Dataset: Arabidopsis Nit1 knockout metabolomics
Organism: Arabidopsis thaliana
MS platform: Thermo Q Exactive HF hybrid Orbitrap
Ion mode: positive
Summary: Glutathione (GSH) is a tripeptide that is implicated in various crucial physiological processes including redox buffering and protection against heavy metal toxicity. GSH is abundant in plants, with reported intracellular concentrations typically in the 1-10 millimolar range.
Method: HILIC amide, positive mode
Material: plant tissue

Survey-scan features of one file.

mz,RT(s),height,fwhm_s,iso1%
197.090,487,2.4e6,3,7
213.064,487,1.5e6,3,9
287.070,487,1.4e6,2,11
404.177,487,1.1e6,2,-
200.176,487,5.6e5,2,-
95.061,487,5.6e5,4,-
130.050,488,1.9e6,8,-
217.119,488,1.5e6,3,-
142.048,488,1.3e6,3,-
330.140,488,9.1e5,3,-
156.113,488,8.9e5,47,-
280.085,488,8.0e5,3,-
268.082,488,6.8e5,9,-
188.092,488,5.7e5,3,-
92.037,488,5.3e5,3,-
121.063,488,9.8e5,3,-
248.032,488,4.2e6,2,-
175.119,488,3.6e6,11,8
118.086,488,3.4e6,23,-
147.077,488,2.8e6,7,8
84.045,488,2.0e6,7,-
232.058,488,1.7e6,2,-
210.096,488,1.3e6,2,-
329.135,488,1.1e6,2,-
162.095,488,1.0e6,2,-
164.092,488,9.7e5,3,-
177.087,488,9.7e5,3,-
164.071,488,6.5e5,2,-
306.049,488,5.4e5,2,-
187.108,489,1.9e6,2,-
230.082,489,1.2e6,3,-
293.085,489,1.1e6,4,-
246.056,489,1.0e6,2,-
219.098,489,9.7e5,5,-
227.101,489,9.6e5,3,-
243.074,489,9.5e5,2,-
221.096,489,7.9e5,3,15
335.095,489,7.7e5,9,-
351.069,489,5.5e5,9,-
156.077,489,5.2e5,6,-
173.092,490,2.8e6,3,9
203.114,490,1.1e6,4,9
184.073,490,1.8e6,5,7
229.032,490,6.5e5,3,-
286.093,491,2.1e6,6,-
244.095,491,1.9e6,3,8
233.113,491,1.5e6,6,10
214.080,491,6.7e5,9,-
305.027,491,5.7e5,3,-
365.106,491,1.0e6,5,13
381.080,491,5.9e5,4,-
134.081,492,2.5e6,1,12
247.129,492,5.6e5,2,-
193.082,492,5.1e5,7,-
131.129,492,1.9e6,5,6
74.060,492,1.8e6,4,-
90.055,492,1.7e6,11,-
165.087,492,5.6e5,6,-
118.065,493,1.8e6,8,-
74.097,494,2.9e6,14,-
161.092,494,8.6e5,3,-
502.263,494,5.4e5,3,-
278.064,494,2.1e6,3,14
294.038,494,1.5e6,3,16
64.019,495,2.0e6,3,-
64.020,495,1.2e6,3,-
73.029,495,6.3e5,3,-
125.043,495,2.8e6,2,2
388.136,496,1.4e6,2,18
331.151,496,1.2e6,2,17
345.080,496,5.0e5,3,-
233.063,496,2.8e6,2,8
124.087,496,1.0e6,3,-
170.165,496,8.2e5,2,-
249.037,496,5.9e5,2,-
206.103,497,5.6e5,3,-
157.097,497,5.3e5,2,-
85.028,497,5.1e5,1,-
312.131,497,1.1e6,2,-
707.222,497,7.3e5,2,-
91.274,497,6.3e5,6,-
125.071,497,5.7e5,5,-
254.114,498,1.1e6,3,-
251.106,498,8.2e5,3,-
256.102,498,7.4e5,3,-
99.044,498,7.3e5,3,-
176.092,498,5.8e5,3,-
143.082,498,5.7e5,4,-
388.182,499,3.0e6,5,17
462.182,499,3.0e6,4,17
522.204,499,2.3e6,3,17
347.095,499,2.2e6,2,-
300.129,499,1.8e6,2,13
271.082,499,8.1e5,3,-
400.145,499,5.5e5,2,-
527.159,499,3.4e6,3,17
259.082,499,3.1e6,3,10
69.034,499,3.1e6,3,-
99.044,499,2.4e6,2,-
307.103,499,2.2e6,3,14
